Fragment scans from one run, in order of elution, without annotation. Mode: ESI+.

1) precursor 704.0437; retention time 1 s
MZ	582.026	644.010	645.012	646.012
rel_int	5	100	19	4

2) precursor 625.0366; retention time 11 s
MZ	393.972	455.989	475.994	477.990	540.007	558.016	622.029	623.032
rel_int	3	2	3	5	11	4	100	21

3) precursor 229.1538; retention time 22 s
MZ	70.066	96.081	98.060	100.076	114.055	114.091	116.071	124.075	126.090	142.086	143.089	170.084	229.154
rel_int	16	5	2	7	12	5	2	5	2	100	8	5	93

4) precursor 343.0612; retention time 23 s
MZ	100.075	110.073	114.066	119.016	125.072	126.056	136.040	142.087	150.055	150.090	151.059	153.065	156.077	166.086	167.031	168.035	168.067	170.089	171.088	195.077	199.021	212.103	229.154	230.158	240.086	257.111	258.115	343.061
rel_int	6	7	33	9	18	5	7	7	36	12	10	28	5	11	100	12	7	13	5	51	12	5	50	10	7	40	9	23

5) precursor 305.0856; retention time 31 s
MZ	107.051	110.035	110.071	114.065	122.073	125.023	127.040	128.043	132.067	144.048	151.075	152.080	156.079	159.029	165.015	167.056	173.043
rel_int	6	5	5	8	3	3	100	9	2	4	2	4	5	3	2	34	14

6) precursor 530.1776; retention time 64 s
MZ	132.046	144.082	146.061	159.093	188.072	189.076	205.098	206.102
rel_int	2	2	14	4	100	12	15	3

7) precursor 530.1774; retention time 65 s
MZ	144.083	146.061	159.093	188.072	189.075	205.098
rel_int	3	15	3	100	12	14

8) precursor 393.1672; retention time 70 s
MZ	129.054	144.082	146.061	147.064	159.093	170.061	171.066	188.072	189.075	205.098	211.059	212.062
rel_int	3	7	31	3	5	3	3	100	15	15	34	4

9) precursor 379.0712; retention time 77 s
MZ	95.013	107.051	109.065	111.046	125.060	127.040	128.045	135.044	136.063	141.019	150.053	159.013	159.026	164.071	171.066	183.063	189.142	205.045	206.084	217.082	231.069	236.092	239.026	273.207	289.189	290.195	334.215	362.131
rel_int	4	6	4	6	6	100	8	7	12	7	3	4	4	12	6	4	7	4	22	3	15	5	4	4	11	7	6	6

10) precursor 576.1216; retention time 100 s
MZ	105.033	174.022	175.025	180.065	192.032	193.035	210.043	218.011	219.014	228.053	236.021	237.024	254.032	255.035	272.042	309.088	327.099	328.102	340.046	345.109	353.078	358.056	371.088	397.066	398.069	415.076	416.081	417.081
rel_int	6	34	4	4	44	4	31	88	10	12	96	13	88	11	17	17	38	6	4	20	13	7	10	100	22	81	17	4

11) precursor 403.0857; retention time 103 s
MZ	105.034	178.013	180.040	198.051	223.093	224.029	225.033	225.113	227.098	282.072	295.100	300.078	326.056	339.092	344.067	383.077
rel_int	24	2	2	3	3	100	7	3	3	5	11	3	2	4	3	3

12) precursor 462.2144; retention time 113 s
MZ	133.067	141.021	144.081	157.068	161.093	197.098	198.100	199.112	200.116	201.123	211.115	213.129	225.130	226.973	232.995	236.031	242.160	251.143	252.150	267.132	268.172	269.155	270.158	286.183	287.184	462.213
rel_int	10	3	3	10	3	5	4	100	25	4	8	8	9	3	3	3	3	38	10	3	9	29	8	17	7	21

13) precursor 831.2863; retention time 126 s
MZ	259.077	260.079	265.120	277.088	278.090	309.083	321.077	344.129	345.130	362.143	377.117	391.105	395.128	435.123	461.186	462.171	479.198	480.204	523.188	524.192	567.176	568.180	569.182
rel_int	31	4	2	34	4	7	2	25	5	3	3	3	3	3	2	7	19	6	15	4	100	26	6

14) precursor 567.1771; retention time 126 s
MZ	129.069	130.051	136.074	147.079	183.148	206.051	215.017	236.067	259.077	260.079	277.087	278.091	283.130	287.101	300.195	303.076	304.079	304.129	305.074	306.107	306.143	307.039	312.076	344.130	345.127	479.198	523.184	567.178
rel_int	7	13	5	7	4	6	6	4	100	13	77	12	4	11	4	24	6	6	5	6	5	5	4	23	6	8	6	14

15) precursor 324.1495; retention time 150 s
MZ	69.072	85.031	86.099	97.065	115.077	116.079	119.050	144.104	149.023	165.055	169.066	175.080	176.084	183.151	187.076	190.134	193.037	210.114	218.128	249.080	306.139	308.138	308.162	324.152
rel_int	11	11	5	22	56	6	7	5	6	17	5	100	15	9	15	8	5	6	6	6	9	7	8	6

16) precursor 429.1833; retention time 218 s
MZ	133.066	137.060	141.020	145.102	149.133	155.086	157.066	159.081	159.118	163.077	171.081	173.098	191.108	197.097	219.102	227.081	227.145	233.155	234.158	235.172	251.131	253.142	254.146	255.158	256.160	353.177	354.185	393.167
rel_int	9	12	6	10	5	7	11	10	4	8	5	4	29	4	19	5	8	12	5	4	4	76	9	100	9	4	4	5

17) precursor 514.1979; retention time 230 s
MZ	105.072	151.076	161.133	175.150	187.150	199.022	243.089	244.097	245.101	255.211	275.163	281.227	283.167	311.138	320.137	336.175	337.163	338.166	339.174	342.135	361.074	362.139	378.155	379.160	380.167	391.164	392.167	514.200
rel_int	2	3	2	2	2	3	9	66	9	2	2	6	3	2	2	2	100	14	4	2	2	3	6	21	5	10	2	4

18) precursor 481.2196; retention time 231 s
MZ	135.116	159.120	161.134	162.093	180.103	181.106	182.114	197.133	199.149	215.143	227.146	233.155	239.179	243.089	257.191	258.195	267.121	285.186	286.186	303.163	303.196	304.156	305.173	307.190	309.169	338.126	356.135	357.141
rel_int	3	10	4	5	100	11	3	4	9	5	6	5	9	4	34	8	3	14	3	4	9	5	6	4	4	9	62	9

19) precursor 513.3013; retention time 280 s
MZ	85.030	133.101	141.019	149.134	151.112	159.029	159.117	161.133	165.092	166.096	169.126	177.092	215.180	257.227	281.226	283.243	299.241	301.254	303.197	321.207	335.223	414.304	513.297
rel_int	3	2	8	2	3	2	2	3	100	11	2	2	2	4	3	11	4	6	4	8	4	2	4

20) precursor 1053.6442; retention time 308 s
MZ	135.118	141.020	142.941	159.030	165.165	177.041	189.164	203.180	237.073	285.259	286.263	303.270	304.272	416.319	438.299	439.303	461.290	479.300	519.296	520.295	539.335	557.345	558.248	558.339	559.255
rel_int	2	4	9	6	3	11	2	3	9	100	24	16	3	3	26	7	6	2	7	2	3	14	21	3	7

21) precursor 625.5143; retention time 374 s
MZ	331.954	393.971	413.981	415.973	455.988	475.992	477.990	540.008	541.011	558.020	622.029	623.032
rel_int	2	4	3	2	4	3	6	15	3	5	100	32

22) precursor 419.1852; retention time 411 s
MZ	141.090	146.984	221.053	285.107	321.146	419.183
rel_int	3	15	5	4	17	100

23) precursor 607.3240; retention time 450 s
MZ	605.296	607.325
rel_int	9	100

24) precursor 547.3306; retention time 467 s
MZ	263.048	319.110	320.112	375.174	376.177	377.176	393.186	431.235	432.240	487.303	488.302	509.280	510.286
rel_int	4	29	5	100	24	4	3	33	6	11	5	17	5

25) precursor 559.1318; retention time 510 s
MZ	184.890	559.134
rel_int	6	100

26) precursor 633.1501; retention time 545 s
MZ	224.067	225.065	283.054	285.008	287.009	356.070	357.069	373.101	633.150
rel_int	1	1	1	1	1	1	3	1	100

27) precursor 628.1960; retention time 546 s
MZ	73.048	80.949	149.042	207.034	223.064	224.063	225.044	266.999	268.992	281.050	282.048	285.018	299.062	300.065	301.059	355.072	356.070	357.068	359.029	361.024	362.026	371.105	373.087	625.034
rel_int	13	10	9	15	43	17	17	17	10	17	10	21	40	13	9	100	40	19	17	11	13	20	16	26

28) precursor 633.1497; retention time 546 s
MZ	355.068	633.149
rel_int	3	100

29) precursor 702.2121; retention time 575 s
MZ	149.045	167.056	207.036	223.064	224.067	225.049	267.003	268.001	281.053	285.011	286.017	287.013	297.084	299.063	300.062	341.021	355.071	356.070	357.071	359.029	360.028	371.099	372.100	373.092	429.091	430.087	431.081	644.008
rel_int	14	6	7	45	10	11	8	6	13	28	7	7	16	27	7	22	100	35	27	35	14	20	12	8	23	16	7	14

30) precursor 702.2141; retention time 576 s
MZ	73.049	149.047	167.058	221.080	223.065	224.064	266.998	281.054	285.012	297.086	299.066	301.060	341.020	342.029	355.072	356.072	357.073	359.034	371.103	373.101	429.092	430.091	644.011	645.016
rel_int	16	15	15	14	42	23	31	32	42	13	29	14	12	12	96	18	19	48	31	14	52	12	100	12

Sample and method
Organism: Homo sapiens
MS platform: maXis
Material: urine
Clinical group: pregnant
Treatment: after probiotic supplement
Method: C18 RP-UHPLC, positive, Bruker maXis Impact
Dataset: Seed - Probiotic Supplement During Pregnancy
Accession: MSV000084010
